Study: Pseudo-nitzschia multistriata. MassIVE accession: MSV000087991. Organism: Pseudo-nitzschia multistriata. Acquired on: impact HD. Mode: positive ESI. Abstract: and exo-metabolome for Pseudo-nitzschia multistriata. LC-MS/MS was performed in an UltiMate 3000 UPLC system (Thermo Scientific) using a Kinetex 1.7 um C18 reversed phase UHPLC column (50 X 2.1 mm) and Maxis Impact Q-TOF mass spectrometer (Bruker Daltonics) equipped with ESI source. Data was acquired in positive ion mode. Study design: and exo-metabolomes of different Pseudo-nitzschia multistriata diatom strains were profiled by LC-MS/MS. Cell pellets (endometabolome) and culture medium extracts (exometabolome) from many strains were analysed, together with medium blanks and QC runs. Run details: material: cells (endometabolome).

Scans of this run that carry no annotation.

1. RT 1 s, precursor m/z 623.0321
{"masses": [269.9195, 287.9328, 289.9294, 291.9237, 331.9428, 351.9496, 353.9445, 373.9532, 393.9622, 395.9571, 413.9688, 415.9646, 455.9801, 457.9796, 475.9889, 477.9846, 478.9848, 540.0030, 541.0034, 558.0141, 559.0157, 623.0322],
 "heights": [54, 36, 54, 42, 98, 80, 48, 37, 202, 35, 157, 112, 151, 55, 203, 324, 45, 927, 100, 298, 37, 999]}

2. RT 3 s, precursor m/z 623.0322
{"masses": [269.9225, 287.9358, 289.9282, 329.9491, 331.9410, 351.9499, 353.9455, 393.9620, 413.9705, 415.9665, 455.9811, 457.9806, 475.9892, 477.9843, 478.9826, 540.0036, 541.0058, 558.0153, 559.0198, 623.0320],
 "heights": [40, 41, 65, 38, 101, 87, 41, 234, 126, 132, 166, 55, 241, 330, 43, 915, 118, 302, 42, 999]}

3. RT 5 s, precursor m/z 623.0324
{"masses": [269.9216, 287.9330, 289.9294, 291.9252, 331.9415, 333.9373, 351.9494, 353.9458, 373.9550, 393.9624, 395.9562, 413.9694, 415.9662, 455.9807, 457.9774, 475.9882, 477.9851, 478.9851, 540.0034, 541.0067, 558.0155, 623.0323],
 "heights": [40, 45, 55, 40, 115, 46, 69, 41, 44, 200, 47, 176, 126, 155, 53, 208, 329, 42, 897, 118, 281, 999]}

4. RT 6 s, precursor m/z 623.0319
{"masses": [267.9249, 269.9197, 287.9329, 289.9296, 291.9248, 329.9452, 331.9415, 351.9502, 353.9439, 393.9615, 395.9577, 413.9697, 415.9648, 455.9824, 457.9781, 475.9889, 477.9847, 478.9875, 540.0047, 541.0070, 558.0150, 623.0323],
 "heights": [36, 39, 44, 70, 36, 47, 110, 85, 52, 199, 45, 152, 116, 188, 46, 208, 315, 45, 917, 104, 317, 999]}

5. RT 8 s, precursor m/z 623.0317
{"masses": [269.9216, 287.9326, 289.9278, 290.9112, 331.9413, 333.9381, 351.9496, 353.9458, 373.9551, 393.9623, 395.9584, 413.9691, 415.9638, 455.9805, 457.9783, 475.9882, 477.9843, 540.0034, 541.0046, 558.0145, 559.0214, 623.0317],
 "heights": [41, 51, 55, 40, 120, 46, 84, 39, 46, 195, 38, 151, 133, 190, 43, 215, 385, 974, 112, 352, 42, 999]}

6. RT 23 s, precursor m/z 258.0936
{"masses": [86.0597, 98.9494, 104.0720, 105.0749, 116.9678, 118.0539, 124.9691, 156.9487, 166.0377, 174.9583, 184.0492],
 "heights": [282, 188, 555, 58, 53, 51, 999, 60, 62, 50, 797]}

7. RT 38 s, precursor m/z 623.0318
{"masses": [269.9209, 287.9333, 289.9294, 311.9363, 331.9421, 333.9395, 351.9481, 353.9439, 373.9563, 393.9614, 395.9558, 413.9679, 415.9659, 455.9823, 457.9763, 475.9883, 477.9851, 478.9834, 540.0037, 541.0056, 558.0153, 623.0316],
 "heights": [41, 58, 56, 39, 128, 41, 85, 46, 50, 201, 41, 146, 113, 197, 48, 210, 357, 51, 975, 94, 309, 999]}

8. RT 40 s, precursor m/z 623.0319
{"masses": [245.9208, 269.9204, 287.9333, 289.9290, 291.9242, 331.9425, 349.9519, 351.9488, 353.9451, 393.9624, 395.9600, 413.9691, 415.9656, 455.9809, 457.9770, 475.9887, 477.9853, 478.9845, 540.0040, 541.0084, 558.0148, 623.0319],
 "heights": [37, 46, 45, 64, 43, 107, 43, 82, 40, 178, 42, 141, 132, 168, 75, 227, 348, 40, 884, 110, 336, 999]}

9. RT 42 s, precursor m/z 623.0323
{"masses": [287.9337, 289.9270, 290.9142, 311.9335, 331.9424, 351.9480, 353.9438, 373.9546, 393.9617, 395.9586, 413.9690, 415.9644, 455.9808, 457.9760, 475.9890, 477.9842, 478.9836, 540.0037, 541.0070, 558.0145, 559.0173, 623.0321],
 "heights": [52, 73, 37, 37, 122, 92, 41, 40, 228, 39, 140, 119, 191, 48, 179, 375, 61, 999, 111, 331, 42, 987]}

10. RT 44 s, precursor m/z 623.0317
{"masses": [245.9200, 269.9211, 289.9284, 290.9141, 291.9236, 329.9480, 331.9432, 333.9379, 351.9505, 393.9623, 395.9571, 413.9679, 415.9644, 455.9812, 457.9777, 475.9885, 477.9852, 478.9863, 540.0036, 541.0061, 558.0142, 623.0317],
 "heights": [36, 41, 57, 37, 39, 40, 94, 42, 74, 178, 45, 128, 123, 147, 56, 206, 326, 38, 883, 112, 311, 999]}

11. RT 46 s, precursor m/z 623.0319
{"masses": [125.9612, 287.9327, 289.9286, 291.9235, 329.9461, 331.9423, 351.9486, 353.9443, 373.9532, 393.9622, 413.9686, 415.9654, 455.9817, 457.9763, 475.9879, 477.9845, 478.9822, 540.0030, 541.0053, 558.0150, 559.0161, 623.0320],
 "heights": [43, 55, 72, 43, 56, 120, 79, 48, 58, 246, 162, 150, 174, 74, 215, 366, 49, 999, 117, 343, 48, 958]}

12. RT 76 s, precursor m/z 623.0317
{"masses": [269.9213, 287.9323, 289.9294, 290.9132, 291.9242, 329.9454, 331.9408, 333.9357, 351.9507, 393.9615, 395.9579, 413.9686, 415.9655, 455.9807, 457.9774, 475.9879, 477.9851, 478.9841, 540.0027, 541.0035, 558.0153, 623.0318],
 "heights": [50, 53, 71, 46, 49, 48, 106, 47, 93, 239, 44, 150, 141, 189, 71, 237, 373, 45, 999, 119, 361, 997]}

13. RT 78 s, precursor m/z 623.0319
{"masses": [125.9599, 269.9211, 289.9292, 290.9141, 291.9251, 331.9413, 333.9369, 351.9489, 353.9450, 373.9544, 393.9621, 413.9691, 415.9658, 455.9814, 457.9764, 475.9883, 477.9843, 540.0038, 541.0068, 558.0140, 559.0172, 623.0321],
 "heights": [38, 41, 56, 41, 40, 113, 38, 90, 48, 39, 209, 145, 122, 173, 60, 235, 340, 904, 118, 304, 42, 999]}

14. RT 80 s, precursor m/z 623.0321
{"masses": [269.9207, 287.9337, 289.9267, 290.9113, 311.9361, 331.9420, 333.9395, 351.9496, 373.9550, 393.9625, 395.9594, 413.9685, 415.9637, 455.9824, 457.9779, 475.9883, 477.9837, 478.9830, 540.0033, 541.0067, 558.0146, 623.0325],
 "heights": [44, 41, 69, 36, 38, 121, 36, 76, 38, 226, 49, 144, 143, 199, 55, 219, 366, 65, 887, 116, 344, 999]}

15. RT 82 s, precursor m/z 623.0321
{"masses": [245.9190, 269.9202, 287.9310, 289.9286, 290.9120, 291.9243, 331.9421, 351.9490, 373.9547, 393.9622, 413.9701, 415.9647, 455.9815, 457.9786, 475.9882, 477.9848, 478.9851, 540.0034, 541.0078, 558.0142, 559.0211, 623.0319],
 "heights": [37, 49, 55, 64, 36, 42, 114, 93, 39, 215, 134, 112, 183, 53, 250, 328, 54, 999, 118, 305, 45, 962]}

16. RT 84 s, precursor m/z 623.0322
{"masses": [125.9601, 287.9330, 289.9288, 331.9429, 333.9360, 351.9485, 352.9344, 353.9462, 393.9612, 395.9587, 413.9689, 415.9650, 455.9820, 457.9791, 475.9882, 477.9848, 478.9870, 540.0040, 541.0084, 558.0148, 559.0165, 623.0321],
 "heights": [36, 49, 58, 118, 52, 87, 37, 50, 235, 41, 143, 131, 163, 52, 211, 366, 44, 893, 107, 309, 44, 999]}

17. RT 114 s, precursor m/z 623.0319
{"masses": [287.9319, 289.9299, 290.9138, 311.9328, 331.9409, 333.9368, 351.9487, 353.9450, 393.9618, 395.9589, 413.9704, 415.9662, 455.9812, 457.9768, 475.9888, 477.9836, 478.9825, 540.0035, 541.0067, 558.0133, 559.0193, 623.0315],
 "heights": [46, 80, 44, 40, 102, 42, 82, 53, 217, 42, 120, 117, 179, 59, 239, 344, 46, 999, 112, 320, 43, 995]}

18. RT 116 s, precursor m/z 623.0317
{"masses": [287.9340, 289.9288, 291.9246, 331.9425, 333.9377, 349.9508, 351.9483, 373.9558, 393.9617, 395.9594, 413.9686, 415.9646, 455.9812, 457.9792, 475.9875, 477.9847, 478.9826, 540.0031, 541.0053, 558.0141, 559.0198, 623.0316],
 "heights": [38, 61, 37, 114, 45, 37, 70, 43, 195, 41, 137, 123, 170, 50, 224, 379, 49, 919, 106, 311, 43, 999]}

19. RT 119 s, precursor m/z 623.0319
{"masses": [269.9218, 274.9177, 287.9339, 289.9293, 291.9272, 329.9462, 331.9411, 351.9487, 353.9435, 393.9625, 413.9691, 415.9646, 455.9810, 457.9765, 475.9888, 477.9851, 478.9828, 540.0031, 541.0062, 558.0141, 559.0187, 623.0320],
 "heights": [36, 37, 42, 79, 41, 37, 123, 85, 60, 193, 150, 113, 165, 55, 249, 394, 41, 959, 106, 329, 36, 999]}

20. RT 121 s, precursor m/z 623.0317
{"masses": [287.9340, 289.9283, 291.9224, 331.9401, 333.9376, 351.9490, 353.9453, 373.9544, 393.9630, 395.9554, 413.9690, 415.9655, 455.9815, 457.9787, 475.9884, 477.9836, 478.9837, 540.0030, 541.0073, 558.0150, 559.0162, 623.0320],
 "heights": [45, 54, 38, 121, 39, 84, 48, 36, 210, 46, 144, 116, 180, 57, 206, 363, 41, 915, 141, 281, 43, 999]}

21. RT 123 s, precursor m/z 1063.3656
{"masses": [127.0093, 145.0222, 146.0271, 163.0334, 164.0335, 289.0778, 325.1018, 326.1039, 487.1515],
 "heights": [69, 100, 52, 213, 61, 116, 999, 130, 98]}

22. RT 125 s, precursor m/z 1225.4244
{"masses": [145.0220, 163.0337, 289.0808, 325.0993, 326.0994, 327.1057, 487.1623, 649.2205, 811.3092],
 "heights": [307, 141, 84, 999, 81, 54, 172, 95, 45]}

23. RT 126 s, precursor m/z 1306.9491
{"masses": [145.0192, 163.0351, 271.0643, 289.0757, 325.0997, 326.1057, 487.1630, 649.2108, 650.2101, 811.2760, 973.3174],
 "heights": [96, 307, 39, 55, 999, 158, 143, 136, 48, 101, 44]}

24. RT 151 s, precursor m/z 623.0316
{"masses": [269.9198, 287.9321, 289.9285, 290.9125, 329.9453, 331.9429, 351.9503, 353.9443, 393.9612, 395.9557, 413.9689, 415.9657, 455.9814, 457.9777, 475.9894, 477.9844, 478.9769, 540.0027, 541.0073, 558.0154, 559.0173, 623.0325],
 "heights": [39, 60, 63, 45, 55, 118, 79, 56, 223, 52, 159, 113, 203, 58, 227, 370, 42, 999, 116, 330, 39, 991]}

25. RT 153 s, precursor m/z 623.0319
{"masses": [245.9191, 289.9289, 290.9130, 291.9259, 329.9463, 331.9407, 351.9493, 353.9443, 373.9561, 393.9622, 413.9675, 415.9654, 455.9814, 457.9778, 475.9865, 477.9843, 478.9832, 540.0032, 541.0071, 558.0150, 559.0170, 623.0322],
 "heights": [36, 83, 38, 43, 39, 107, 80, 56, 41, 205, 119, 136, 162, 72, 195, 391, 43, 976, 109, 323, 42, 999]}

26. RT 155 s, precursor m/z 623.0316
{"masses": [269.9207, 289.9283, 291.9245, 309.9365, 331.9430, 351.9478, 353.9437, 373.9552, 393.9623, 395.9581, 413.9683, 415.9635, 455.9821, 457.9787, 475.9888, 477.9834, 478.9806, 540.0028, 541.0062, 558.0149, 559.0178, 623.0322],
 "heights": [56, 63, 44, 46, 110, 73, 39, 43, 229, 41, 143, 141, 172, 65, 289, 372, 55, 990, 133, 365, 48, 999]}

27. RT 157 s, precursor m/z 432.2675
{"masses": [109.0320, 114.0545, 124.0436, 133.0693, 135.0500, 139.0049, 142.0570, 144.0634, 149.0683, 160.0868, 171.0900, 175.0839, 176.0872, 184.0472, 202.1405, 208.1117, 310.2063, 372.2410, 388.2498, 432.2653],
 "heights": [42, 40, 188, 54, 54, 41, 999, 59, 42, 42, 83, 51, 38, 80, 48, 71, 53, 45, 63, 124]}

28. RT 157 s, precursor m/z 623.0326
{"masses": [269.9191, 287.9335, 289.9283, 290.9153, 291.9254, 331.9411, 349.9518, 351.9471, 373.9538, 393.9626, 395.9592, 413.9700, 415.9643, 455.9819, 457.9763, 475.9871, 477.9840, 478.9742, 540.0037, 541.0081, 558.0146, 623.0325],
 "heights": [44, 40, 58, 42, 47, 125, 39, 92, 40, 200, 41, 152, 139, 187, 60, 225, 362, 44, 952, 123, 326, 999]}

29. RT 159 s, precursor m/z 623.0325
{"masses": [125.9603, 269.9215, 287.9309, 289.9293, 329.9471, 331.9422, 351.9496, 353.9439, 373.9567, 393.9625, 413.9700, 415.9651, 455.9827, 457.9771, 475.9897, 477.9846, 478.9842, 540.0031, 541.0076, 558.0152, 623.0319],
 "heights": [38, 45, 43, 66, 44, 93, 58, 41, 35, 223, 118, 145, 188, 49, 230, 322, 47, 901, 133, 309, 999]}

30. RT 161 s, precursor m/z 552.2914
{"masses": [86.0586, 104.0735, 124.9687, 137.0322, 184.0500, 185.0541, 534.2849, 552.2910],
 "heights": [33, 109, 67, 31, 999, 42, 22, 146]}

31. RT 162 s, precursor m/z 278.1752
{"masses": [91.0179, 105.0359, 115.0219, 117.0377, 129.0392, 141.0406, 155.0584, 178.0533, 179.0606, 191.0627, 192.0685, 193.0773, 203.0641, 204.0716, 205.0794, 206.0839, 217.0810, 218.0888, 219.0919, 233.1136, 234.1170, 278.1750],
 "heights": [348, 413, 110, 512, 180, 99, 349, 254, 350, 999, 262, 133, 309, 301, 534, 88, 129, 657, 72, 657, 123, 322]}

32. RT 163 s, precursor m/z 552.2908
{"masses": [86.0589, 104.0727, 124.9686, 137.0289, 184.0501, 185.0523, 258.0937, 277.1630, 278.1753, 534.2827, 552.2908],
 "heights": [20, 197, 64, 22, 999, 83, 31, 28, 55, 65, 218]}

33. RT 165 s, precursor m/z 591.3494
{"masses": [117.0376, 184.0500, 233.1143, 234.1171, 278.1748, 279.1786],
 "heights": [21, 152, 128, 32, 999, 197]}

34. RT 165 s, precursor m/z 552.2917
{"masses": [102.0197, 124.9669, 127.0024, 149.0686, 151.0481, 184.0495, 185.0175, 185.0506, 185.1076, 187.0756, 187.1235, 195.0368, 195.0788, 278.1721, 279.1792, 391.1834, 552.2921],
 "heights": [67, 52, 70, 55, 103, 999, 50, 120, 53, 57, 51, 49, 52, 357, 61, 50, 82]}

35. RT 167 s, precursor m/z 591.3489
{"masses": [184.0494, 233.1140, 278.1750, 279.1783, 280.1797],
 "heights": [34, 122, 999, 215, 20]}

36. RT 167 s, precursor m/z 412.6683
{"masses": [99.9907, 109.0689, 121.0676, 127.0016, 128.0073, 139.0020, 141.0159, 165.0274, 239.1063, 267.1767, 330.1350],
 "heights": [26, 35, 30, 999, 157, 55, 46, 28, 34, 28, 40]}

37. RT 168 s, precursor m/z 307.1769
{"masses": [91.0173, 95.0147, 97.0305, 109.0317, 109.0677, 110.0721, 119.0154, 127.0810, 133.0743, 137.0305, 151.0489],
 "heights": [28, 37, 39, 265, 999, 126, 32, 72, 52, 184, 28]}

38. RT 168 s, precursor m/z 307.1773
{"masses": [85.0615, 93.0344, 95.0132, 99.0080, 105.0367, 109.0308, 109.0678, 110.0705, 111.0481, 119.0552, 127.0816, 133.0671, 137.0300, 137.0677, 151.0492, 175.0478, 181.0796, 219.1158],
 "heights": [21, 33, 27, 23, 41, 325, 999, 45, 31, 92, 34, 20, 151, 44, 82, 24, 20, 21]}

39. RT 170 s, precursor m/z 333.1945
{"masses": [81.0313, 85.0627, 91.0171, 105.0360, 107.0157, 107.0530, 109.0678, 110.0710, 115.0216, 117.0365, 121.0354, 123.0516, 127.0810, 131.0552, 133.0712, 135.0507, 137.0681, 145.0716, 157.0766, 159.0568, 163.0497, 187.1265],
 "heights": [25, 24, 50, 25, 23, 85, 999, 75, 33, 30, 23, 32, 67, 32, 45, 411, 41, 22, 39, 29, 132, 21]}

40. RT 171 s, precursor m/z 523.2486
{"masses": [104.0714, 131.0535, 135.0860, 147.0893, 149.0658, 171.0943, 184.0497, 185.0144, 195.0918, 231.1534, 249.1682, 277.1637, 278.1676, 282.1050, 307.1463, 309.0747, 351.2063, 359.1753, 521.2335, 523.2480],
 "heights": [71, 42, 51, 102, 47, 63, 326, 57, 45, 66, 79, 190, 91, 44, 44, 50, 47, 72, 198, 999]}

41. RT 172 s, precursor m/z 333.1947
{"masses": [67.0132, 79.0161, 81.0334, 91.0183, 93.0342, 95.0143, 105.0342, 107.0534, 109.0681, 110.0715, 117.0382, 127.0811, 131.0581, 133.0707, 135.0511, 136.0539, 137.0659, 149.0330, 151.0859, 159.0890, 161.0688, 163.0498],
 "heights": [37, 28, 38, 47, 22, 23, 34, 125, 999, 94, 53, 51, 23, 31, 471, 29, 54, 21, 20, 23, 35, 149]}

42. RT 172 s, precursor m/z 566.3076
{"masses": [86.0596, 104.0729, 124.9687, 137.0305, 184.0496, 185.0530, 258.0948, 534.2786, 548.2926, 566.3077],
 "heights": [30, 235, 45, 26, 999, 59, 34, 68, 37, 203]}

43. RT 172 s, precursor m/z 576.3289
{"masses": [86.0593, 104.0727, 124.9677, 184.0498, 185.0513, 258.0934, 319.2125, 393.2553, 394.2576, 517.2555, 518.2537, 558.3145, 576.3282],
 "heights": [44, 127, 42, 999, 52, 29, 33, 110, 36, 175, 45, 24, 50]}

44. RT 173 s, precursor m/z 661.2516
{"masses": [323.2079, 472.1771, 557.1907, 559.2166, 560.2186, 561.2213, 587.2137, 588.2159, 589.2128, 619.2399, 620.2433, 621.2408, 622.2490, 628.2115, 629.2213, 659.2491, 661.2515],
 "heights": [22, 20, 26, 271, 113, 59, 115, 53, 28, 999, 465, 250, 43, 25, 56, 28, 281]}

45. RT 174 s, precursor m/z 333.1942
{"masses": [67.0131, 79.0160, 81.0316, 83.0477, 85.0646, 91.0181, 95.0129, 105.0361, 107.0510, 109.0679, 110.0711, 115.0215, 117.0381, 119.0542, 127.0791, 133.0703, 135.0508, 136.0545, 137.0671, 159.0908, 161.0700, 163.0493],
 "heights": [22, 23, 40, 30, 26, 48, 44, 42, 93, 999, 74, 26, 58, 23, 44, 35, 477, 34, 66, 24, 23, 164]}

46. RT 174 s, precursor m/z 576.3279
{"masses": [86.0592, 104.0727, 124.9685, 184.0497, 185.0519, 319.2137, 337.2279, 393.2574, 394.2549, 517.2513, 518.2599, 558.3190, 576.3301],
 "heights": [42, 165, 33, 999, 50, 41, 23, 111, 34, 170, 36, 28, 103]}

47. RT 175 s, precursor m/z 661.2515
{"masses": [472.1680, 559.2195, 560.2181, 561.2179, 562.2198, 587.2114, 588.2173, 619.2413, 620.2438, 621.2420, 622.2478, 661.2510],
 "heights": [36, 219, 111, 56, 21, 83, 41, 999, 471, 252, 66, 202]}

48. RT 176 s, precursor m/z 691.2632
{"masses": [355.1789, 356.1826, 357.1848, 513.1728, 514.1758, 527.1891, 556.1950, 600.2236, 601.2274, 602.2323, 614.2367, 632.2505, 659.2325, 660.2422, 661.2460, 662.2438, 673.2486, 674.2540, 675.2576, 676.2427, 689.3356, 691.2631],
 "heights": [149, 190, 22, 66, 51, 35, 21, 48, 31, 30, 37, 25, 66, 198, 92, 28, 98, 51, 25, 21, 22, 999]}

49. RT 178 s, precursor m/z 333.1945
{"masses": [79.0166, 81.0319, 91.0175, 95.0139, 105.0361, 107.0516, 109.0677, 117.0375, 127.0816, 131.0537, 133.0711, 135.0507, 136.0538, 137.0658, 143.0558, 159.0548, 159.0904, 161.0709, 163.0495, 177.0666, 179.0828, 287.1843],
 "heights": [33, 42, 41, 58, 75, 223, 999, 58, 31, 34, 67, 604, 45, 87, 38, 42, 37, 53, 273, 41, 39, 32]}

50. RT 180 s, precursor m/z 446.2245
{"masses": [79.0159, 91.0178, 93.0344, 95.0501, 98.9479, 105.0357, 107.0507, 109.0689, 119.0534, 121.0702, 129.0377, 131.0553, 133.0722, 145.0733, 147.0883, 171.0932, 172.9963, 184.0529, 231.1537, 274.2008, 305.1983, 306.2011],
 "heights": [68, 209, 67, 77, 73, 135, 58, 62, 57, 59, 66, 89, 238, 54, 61, 97, 53, 56, 58, 158, 999, 254]}

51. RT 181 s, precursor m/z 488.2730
{"masses": [86.0592, 104.0730, 124.9688, 184.0498, 185.0526, 470.2620, 488.2732],
 "heights": [74, 232, 109, 999, 60, 24, 48]}

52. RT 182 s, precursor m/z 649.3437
{"masses": [109.0680, 121.0699, 123.0839, 133.0703, 135.0873, 145.0728, 147.0873, 149.1045, 159.0896, 163.0341, 173.1047, 189.1402, 205.1746, 215.1587, 216.1629, 233.1711, 234.1766, 307.2141, 325.2290, 326.2304, 335.1707, 336.1741],
 "heights": [93, 80, 78, 82, 324, 90, 130, 205, 125, 173, 81, 94, 169, 795, 120, 999, 144, 305, 205, 85, 383, 105]}

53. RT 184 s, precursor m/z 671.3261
{"masses": [95.0495, 109.0672, 135.0880, 147.0730, 173.0766, 184.0507, 215.1237, 299.1848, 305.0976, 312.1931, 313.1922, 321.1638, 373.1886, 507.2408, 509.2675, 510.2730, 511.2850, 593.2290, 623.2756, 639.2365, 640.2388, 671.3263],
 "heights": [16, 10, 11, 9, 11, 28, 17, 13, 10, 11, 10, 11, 10, 12, 197, 37, 11, 11, 10, 14, 11, 999]}

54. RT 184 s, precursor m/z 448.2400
{"masses": [79.0169, 93.0324, 98.9511, 107.0497, 109.0685, 117.0380, 121.0697, 131.0566, 133.0713, 135.0879, 141.9986, 145.0752, 147.0514, 149.0677, 159.0899, 174.1123, 215.1618, 233.1723, 276.2165, 277.2169, 307.2146, 308.2160],
 "heights": [72, 72, 61, 97, 134, 63, 134, 79, 124, 243, 70, 65, 65, 54, 125, 52, 68, 77, 296, 60, 999, 226]}

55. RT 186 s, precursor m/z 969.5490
{"masses": [119.0531, 121.0697, 131.0553, 133.0713, 135.0870, 145.0726, 147.0888, 149.0689, 157.0736, 171.0927, 189.1404, 203.1588, 213.1434, 214.1478, 231.1554, 232.1601, 249.1682, 305.1976, 323.2095, 324.2133, 467.2588, 468.2609],
 "heights": [54, 135, 102, 298, 130, 99, 290, 63, 65, 80, 79, 137, 664, 108, 999, 173, 156, 265, 891, 211, 261, 75]}

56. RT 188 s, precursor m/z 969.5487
{"masses": [119.0536, 121.0699, 131.0553, 133.0715, 134.0737, 135.0866, 145.0730, 147.0882, 149.0673, 163.0327, 171.0922, 184.0497, 203.1570, 213.1435, 214.1461, 231.1552, 232.1601, 305.1956, 323.2097, 324.2118, 467.2584, 492.3044],
 "heights": [64, 110, 106, 314, 74, 114, 88, 294, 74, 59, 75, 117, 137, 733, 118, 999, 148, 116, 813, 195, 80, 99]}

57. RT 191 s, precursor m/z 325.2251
{"masses": [79.0158, 81.0317, 91.0175, 93.0341, 95.0506, 105.0361, 107.0521, 109.0682, 117.0381, 119.0537, 121.0697, 131.0548, 133.0720, 135.0873, 145.0735, 147.0886, 149.0691, 149.1049, 159.0906, 173.1078, 215.1596, 233.1721],
 "heights": [402, 304, 453, 800, 421, 320, 636, 248, 302, 228, 710, 717, 325, 999, 724, 352, 194, 882, 535, 293, 772, 432]}

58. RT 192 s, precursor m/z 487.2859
{"masses": [81.0318, 93.0338, 95.0499, 107.0518, 109.0679, 119.0534, 121.0692, 123.0850, 131.0556, 133.0714, 135.0871, 145.0735, 147.0888, 149.1046, 159.0906, 173.1081, 184.0503, 205.1730, 215.1589, 216.1623, 233.1711, 234.1737],
 "heights": [102, 227, 136, 165, 109, 96, 286, 115, 219, 195, 747, 198, 249, 457, 290, 277, 232, 259, 999, 161, 908, 172]}

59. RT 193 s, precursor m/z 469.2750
{"masses": [86.0595, 104.0728, 124.9690, 184.0499, 185.0526, 285.2278, 450.2941],
 "heights": [58, 199, 110, 999, 60, 54, 36]}

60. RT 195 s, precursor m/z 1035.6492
{"masses": [104.0727, 124.9687, 184.0502, 185.0506, 198.0653, 258.0938, 284.2787, 382.2628, 494.3212, 495.3221, 506.3227, 518.3209, 519.3248, 524.3145, 525.3189, 542.3246, 543.3258, 544.3256, 1035.6478],
 "heights": [47, 36, 999, 59, 24, 36, 23, 29, 427, 100, 28, 119, 29, 39, 23, 593, 154, 41, 71]}
